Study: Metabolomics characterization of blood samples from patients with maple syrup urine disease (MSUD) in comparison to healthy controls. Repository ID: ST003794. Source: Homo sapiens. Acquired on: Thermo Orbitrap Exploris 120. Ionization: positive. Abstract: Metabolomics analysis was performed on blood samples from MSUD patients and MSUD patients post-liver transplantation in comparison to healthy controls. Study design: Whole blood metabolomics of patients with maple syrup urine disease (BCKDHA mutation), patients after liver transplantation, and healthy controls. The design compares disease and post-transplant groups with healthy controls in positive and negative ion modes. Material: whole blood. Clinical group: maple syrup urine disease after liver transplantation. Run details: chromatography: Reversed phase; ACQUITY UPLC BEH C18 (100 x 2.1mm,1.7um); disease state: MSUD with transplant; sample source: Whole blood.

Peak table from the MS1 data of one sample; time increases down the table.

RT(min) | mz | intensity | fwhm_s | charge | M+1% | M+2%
1.11 | 303.031 | 1.3e5 | 3 | - | - | -
1.12 | 459.036 | 2.1e5 | 2 | - | - | -
1.12 | 83.038 | 1.6e5 | 8 | - | - | -
1.12 | 99.512 | 1.4e6 | 4 | - | - | -
1.12 | 232.129 | 4.2e5 | 3 | 1 | 9 | -
1.12 | 307.596 | 4.1e5 | 1 | - | - | -
1.12 | 221.092 | 2.8e5 | 3 | - | - | -
1.12 | 260.161 | 2.4e5 | 2 | - | - | -
1.12 | 247.129 | 2.2e5 | 3 | - | - | -
1.12 | 360.905 | 1.4e5 | 8 | - | - | -
1.12 | 293.112 | 1.2e5 | 13 | - | - | -
1.13 | 317.084 | 2.7e5 | 9 | - | - | -
1.13 | 141.959 | 8.2e5 | 13 | - | - | -
1.13 | 169.097 | 1.7e5 | 3 | - | - | -
1.13 | 308.070 | 1.5e5 | 2 | - | - | -
1.13 | 307.122 | 1.4e5 | 1 | - | - | -
1.14 | 349.118 | 1.5e6 | 4 | 1 | 14 | 4
1.14 | 293.088 | 2.3e5 | 15 | - | - | -
1.14 | 91.028 | 2.2e5 | 4 | - | - | -
1.14 | 189.123 | 1.8e5 | 2 | - | - | -
1.14 | 289.966 | 1.5e5 | 4 | - | - | -
1.14 | 359.609 | 2.2e5 | 5 | - | - | -
1.14 | 171.993 | 1.2e5 | 2 | - | - | -
1.16 | 359.107 | 7.6e5 | 5 | - | - | -
1.17 | 141.959 | 8.5e5 | 9 | - | - | -
1.17 | 205.064 | 6.5e5 | 1 | - | - | -
1.18 | 99.512 | 1.2e6 | 7 | - | - | -
1.18 | 88.023 | 7.8e5 | 21 | - | - | -
1.18 | 314.100 | 2.0e5 | 11 | - | - | -
1.18 | 223.523 | 1.4e5 | 4 | - | - | -
1.18 | 344.147 | 1.2e5 | 4 | - | - | -
1.19 | 246.145 | 1.7e5 | 3 | - | - | -
1.19 | 308.587 | 4.6e5 | 4 | - | - | -
1.19 | 175.031 | 4.1e5 | 8 | - | - | -
1.19 | 293.088 | 2.7e5 | 13 | - | - | -
1.20 | 90.055 | 2.2e5 | 6 | - | - | -
1.20 | 171.113 | 3.1e5 | 4 | - | - | -
1.20 | 155.081 | 2.7e5 | 3 | - | - | -
1.20 | 261.145 | 1.2e5 | 3 | - | - | -
1.20 | 221.059 | 6.2e5 | 2 | - | - | -
1.21 | 307.596 | 1.6e5 | 5 | - | - | -
1.22 | 148.977 | 2.5e5 | 14 | - | - | -
1.22 | 312.121 | 1.3e5 | 3 | - | - | -
1.22 | 69.070 | 3.8e5 | 7 | - | - | -
1.22 | 477.104 | 2.8e5 | 4 | - | - | -
1.23 | 79.018 | 1.6e6 | 1 | - | - | -
1.23 | 472.098 | 1.9e5 | 3 | - | - | -
1.23 | 249.632 | 1.6e5 | 6 | 2 | 20 | -
1.23 | 480.149 | 1.6e5 | 4 | - | - | -
1.25 | 130.050 | 1.9e5 | 2 | - | - | -
1.25 | 204.123 | 1.2e5 | 5 | - | - | -
1.25 | 132.112 | 1.8e5 | 2 | - | - | -
1.25 | 132.109 | 1.7e5 | 1 | - | - | -
1.26 | 174.076 | 1.3e5 | 5 | - | - | -
1.26 | 132.105 | 6.5e5 | 3 | - | - | -
1.27 | 119.086 | 4.0e5 | 15 | - | - | -
1.27 | 175.108 | 1.5e5 | 4 | - | - | -
1.28 | 340.081 | 1.2e5 | 4 | - | - | -
1.29 | 219.134 | 3.6e5 | 3 | 1 | 9 | -
1.29 | 159.149 | 1.9e5 | 5 | - | - | -
1.29 | 322.107 | 3.8e5 | 4 | 1 | 19 | -
1.29 | 247.129 | 2.6e5 | 4 | - | - | -
1.30 | 87.081 | 1.2e6 | 4 | - | - | -
1.30 | 184.986 | 1.1e6 | 22 | - | - | -
1.30 | 84.081 | 9.3e5 | 17 | - | - | -
1.30 | 130.967 | 1.8e5 | 12 | - | - | -
1.30 | 338.102 | 1.2e5 | 4 | - | - | -
1.31 | 81.521 | 3.6e5 | 5 | - | - | -
1.31 | 344.102 | 2.2e5 | 5 | 2 | 33 | -
1.31 | 237.087 | 1.3e5 | 4 | - | - | -
1.31 | 158.961 | 1.5e6 | 2 | - | - | -
1.31 | 99.512 | 9.5e5 | 2 | - | - | -
1.31 | 70.013 | 6.6e5 | 13 | - | - | -
1.32 | 202.107 | 2.2e5 | 4 | - | - | -
1.33 | 81.521 | 3.9e5 | 8 | - | - | -
1.33 | 293.089 | 1.9e5 | 4 | - | - | -
1.35 | 176.038 | 1.2e6 | 5 | - | - | -
1.36 | 236.930 | 1.0e6 | 29 | - | - | -
1.36 | 534.328 | 4.2e5 | 6 | 1 | 26 | -
1.36 | 454.816 | 3.3e5 | 7 | - | - | -
1.36 | 156.966 | 1.4e5 | 8 | - | - | -
1.36 | 477.104 | 4.8e5 | 5 | 1 | 21 | -
1.37 | 133.099 | 6.4e5 | 5 | - | - | -
1.37 | 398.061 | 5.9e5 | 4 | - | - | -
1.37 | 472.098 | 3.1e5 | 5 | 1 | 15 | -
1.37 | 480.149 | 2.3e5 | 5 | 1 | 21 | -
1.37 | 329.096 | 1.6e5 | 4 | 2 | 22 | -
1.37 | 578.925 | 1.5e5 | 8 | - | - | -
1.37 | 293.089 | 1.8e5 | 3 | - | - | -
1.38 | 154.084 | 2.3e5 | 4 | - | - | -
1.38 | 311.124 | 1.5e5 | 4 | - | - | -
1.39 | 143.959 | 3.1e5 | 29 | - | - | -
1.39 | 148.977 | 2.7e5 | 15 | - | - | -
1.40 | 202.071 | 1.7e5 | 5 | - | - | -
1.40 | 185.983 | 3.9e5 | 29 | - | - | -
1.40 | 130.967 | 1.6e5 | 6 | - | - | -
1.40 | 515.111 | 1.3e5 | 5 | - | - | -
1.41 | 364.065 | 1.3e5 | 17 | - | - | -
1.42 | 389.107 | 1.6e5 | 4 | - | - | -
1.43 | 163.965 | 2.0e5 | 21 | - | - | -
1.43 | 379.104 | 1.7e5 | 5 | - | - | -
1.43 | 130.967 | 1.4e5 | 2 | - | - | -
1.44 | 123.055 | 5.8e5 | 2 | - | - | -
1.44 | 118.943 | 1.3e5 | 15 | - | - | -
1.44 | 130.967 | 1.5e5 | 2 | - | - | -
1.45 | 141.959 | 9.1e5 | 9 | - | - | -
1.45 | 159.969 | 5.4e5 | 31 | - | - | -
1.45 | 70.013 | 5.3e5 | 6 | - | - | -
1.45 | 132.099 | 4.8e5 | 2 | - | - | -
1.46 | 288.949 | 2.5e5 | 19 | - | - | -
1.47 | 293.088 | 1.7e5 | 5 | - | - | -
1.47 | 141.959 | 8.4e5 | 5 | - | - | -
1.47 | 140.996 | 2.1e5 | 31 | - | - | -
1.47 | 337.889 | 2.0e5 | 25 | - | - | -
1.48 | 186.956 | 8.7e5 | 15 | - | - | -
1.48 | 88.023 | 5.3e5 | 9 | - | - | -
1.48 | 70.013 | 5.1e5 | 5 | - | - | -
1.48 | 184.986 | 1.3e6 | 11 | - | - | -
1.48 | 130.967 | 1.6e5 | 2 | - | - | -
1.49 | 123.055 | 5.5e5 | 3 | - | - | -
1.49 | 186.981 | 4.9e5 | 31 | - | - | -
1.50 | 186.956 | 9.7e5 | 2 | 1 | 3 | -
1.50 | 176.972 | 6.8e5 | 18 | - | - | -
1.50 | 123.055 | 6.2e5 | 4 | - | - | -
1.50 | 128.019 | 2.8e5 | 28 | - | - | -
1.50 | 145.954 | 1.3e5 | 17 | - | - | -
1.51 | 166.026 | 1.6e5 | 7 | - | - | -
1.51 | 184.986 | 1.2e6 | 3 | - | - | -
1.51 | 329.159 | 2.8e5 | 17 | - | - | -
1.51 | 232.980 | 1.7e5 | 4 | - | - | -
1.51 | 347.012 | 1.7e5 | 6 | - | - | -
1.51 | 425.215 | 1.4e5 | 6 | - | - | -
1.52 | 293.087 | 2.7e5 | 6 | 1 | 9 | -
1.52 | 349.018 | 2.1e5 | 9 | - | - | -
1.52 | 130.967 | 1.2e5 | 2 | - | - | -
1.52 | 90.526 | 1.6e6 | 2 | - | - | -
1.52 | 560.079 | 2.5e5 | 3 | - | - | -
1.52 | 344.014 | 1.2e5 | 18 | - | - | -
1.52 | 428.037 | 1.3e6 | 4 | - | - | -
1.52 | 161.970 | 5.0e5 | 28 | - | - | -
1.52 | 268.104 | 3.1e5 | 4 | 1 | 12 | -
1.52 | 606.085 | 1.6e5 | 3 | - | - | -
1.53 | 118.086 | 8.2e5 | 18 | 1 | 5 | -
1.53 | 365.883 | 5.2e5 | 27 | - | - | -
1.53 | 144.957 | 3.2e5 | 28 | - | - | -
1.53 | 293.089 | 2.9e5 | 4 | 1 | 8 | -
1.53 | 293.112 | 1.2e5 | 6 | - | - | -
1.53 | 294.096 | 2.9e5 | 2 | - | - | -
1.54 | 293.107 | 2.3e5 | 5 | 1 | 15 | -
1.54 | 526.954 | 1.7e5 | 4 | - | - | -
1.54 | 429.040 | 1.5e5 | 3 | 1 | 29 | -
1.55 | 87.081 | 1.2e6 | 12 | - | - | -
1.55 | 84.081 | 9.0e5 | 6 | - | - | -
1.55 | 118.086 | 8.1e5 | 4 | 1 | 5 | -
1.55 | 606.920 | 7.5e5 | 3 | - | - | -
1.55 | 176.972 | 7.4e5 | 2 | - | - | -
1.55 | 80.050 | 1.4e5 | 2 | - | - | -
1.55 | 372.545 | 1.1e6 | 1 | 2 | 23 | -
1.56 | 376.615 | 1.4e6 | 1 | - | - | -
1.56 | 244.078 | 1.3e6 | 1 | - | - | -
1.56 | 336.104 | 1.3e6 | 1 | - | - | -
1.56 | 227.490 | 9.5e5 | 1 | - | - | -
1.56 | 345.127 | 8.7e5 | 1 | - | - | -
1.56 | 641.837 | 7.3e5 | 2 | 2 | 67 | -
1.56 | 314.091 | 7.0e5 | 1 | - | - | -
1.56 | 231.632 | 6.8e5 | 1 | - | - | -
1.56 | 329.096 | 5.4e5 | 1 | - | - | -
1.56 | 377.100 | 5.1e5 | 1 | - | - | -
1.57 | 378.133 | 1.6e6 | 2 | - | - | -
1.57 | 153.066 | 1.5e6 | 1 | - | - | -
1.57 | 122.097 | 1.5e6 | 1 | - | - | -
1.57 | 99.512 | 1.4e6 | 6 | - | - | -
1.57 | 159.113 | 1.3e6 | 1 | - | - | -
1.57 | 612.128 | 1.2e6 | 1 | - | - | -
1.57 | 480.165 | 1.1e6 | 1 | - | - | -
1.57 | 340.684 | 1.1e6 | 2 | - | - | -
1.57 | 208.629 | 1.0e6 | 1 | - | - | -
1.57 | 203.139 | 1.0e6 | 2 | - | - | -
1.57 | 411.618 | 9.9e5 | 1 | - | - | -
1.57 | 472.756 | 9.7e5 | 1 | - | - | -
1.57 | 249.054 | 9.3e5 | 1 | - | - | -
1.57 | 372.142 | 9.0e5 | 1 | - | - | -
1.57 | 438.585 | 8.1e5 | 1 | 3 | 78 | -
1.57 | 392.130 | 7.4e5 | 1 | 2 | 27 | -
1.57 | 461.134 | 7.1e5 | 1 | - | - | -
1.57 | 294.155 | 6.8e5 | 1 | - | - | -
1.57 | 301.679 | 6.5e5 | 1 | - | - | -
1.57 | 466.150 | 6.5e5 | 1 | - | - | -
1.57 | 381.206 | 6.1e5 | 1 | - | - | -
1.57 | 424.423 | 6.0e5 | 1 | - | - | -
1.57 | 378.097 | 5.7e5 | 1 | - | - | -
1.57 | 247.102 | 5.4e5 | 1 | - | - | -
1.57 | 276.144 | 5.4e5 | 1 | - | - | -
1.57 | 384.133 | 4.6e5 | 2 | - | - | -
1.57 | 490.251 | 4.3e5 | 2 | - | - | -
1.57 | 414.906 | 4.3e5 | 1 | 3 | 60 | -
1.57 | 356.147 | 4.2e5 | 1 | - | - | -
1.57 | 555.302 | 4.0e5 | 1 | - | - | -
1.57 | 568.138 | 3.7e5 | 1 | - | - | -
1.57 | 338.119 | 3.7e5 | 1 | - | - | -
